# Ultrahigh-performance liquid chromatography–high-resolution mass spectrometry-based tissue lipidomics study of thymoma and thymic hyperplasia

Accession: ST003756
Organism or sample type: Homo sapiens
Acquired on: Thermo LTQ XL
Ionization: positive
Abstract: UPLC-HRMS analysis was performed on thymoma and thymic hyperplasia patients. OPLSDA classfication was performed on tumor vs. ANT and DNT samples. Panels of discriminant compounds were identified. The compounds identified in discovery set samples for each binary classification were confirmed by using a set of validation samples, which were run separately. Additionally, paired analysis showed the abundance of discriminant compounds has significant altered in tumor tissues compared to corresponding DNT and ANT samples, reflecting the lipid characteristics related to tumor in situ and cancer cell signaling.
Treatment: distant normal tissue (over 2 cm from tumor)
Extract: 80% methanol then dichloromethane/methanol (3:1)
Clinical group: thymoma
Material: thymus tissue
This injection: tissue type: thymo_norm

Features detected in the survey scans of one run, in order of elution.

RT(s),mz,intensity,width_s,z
942,855.740,3.0e3,23,-
942,188.127,2.9e3,37,-
942,921.748,2.9e3,13,-
943,864.761,1.4e4,37,-
943,986.834,8.2e3,18,1
943,198.681,4.2e3,14,-
944,944.824,5.5e4,11,1
944,724.642,1.0e4,17,-
944,114.090,6.5e3,88,-
944,760.859,6.4e3,8,1
944,968.824,6.2e3,38,1
944,863.749,6.0e3,38,-
944,895.733,5.3e3,7,1
944,850.745,5.2e3,36,-
944,743.614,5.1e3,28,-
944,648.662,3.7e3,12,-
944,632.619,2.9e3,8,-
944,616.600,2.6e3,33,-
944,919.734,2.6e3,18,-
944,965.832,2.6e3,16,-
945,137.045,1.4e4,52,-
945,966.808,6.8e3,20,-
945,101.867,3.1e3,8,-
945,223.075,2.5e3,23,-
945,663.451,2.4e3,10,-
946,965.807,5.1e3,24,-
946,868.754,4.0e3,9,1
946,896.788,3.6e3,4,1
947,994.840,4.2e3,16,-
947,801.672,3.7e3,4,-
947,894.774,3.1e3,6,-
947,653.662,2.5e3,15,-
947,301.140,2.4e3,41,-
948,750.657,1.2e4,16,1
948,970.839,5.4e3,28,-
948,922.801,3.5e3,11,1
948,949.821,3.2e3,12,-
948,803.692,3.2e3,35,-
948,139.049,3.1e3,12,-
949,196.784,7.7e3,17,-
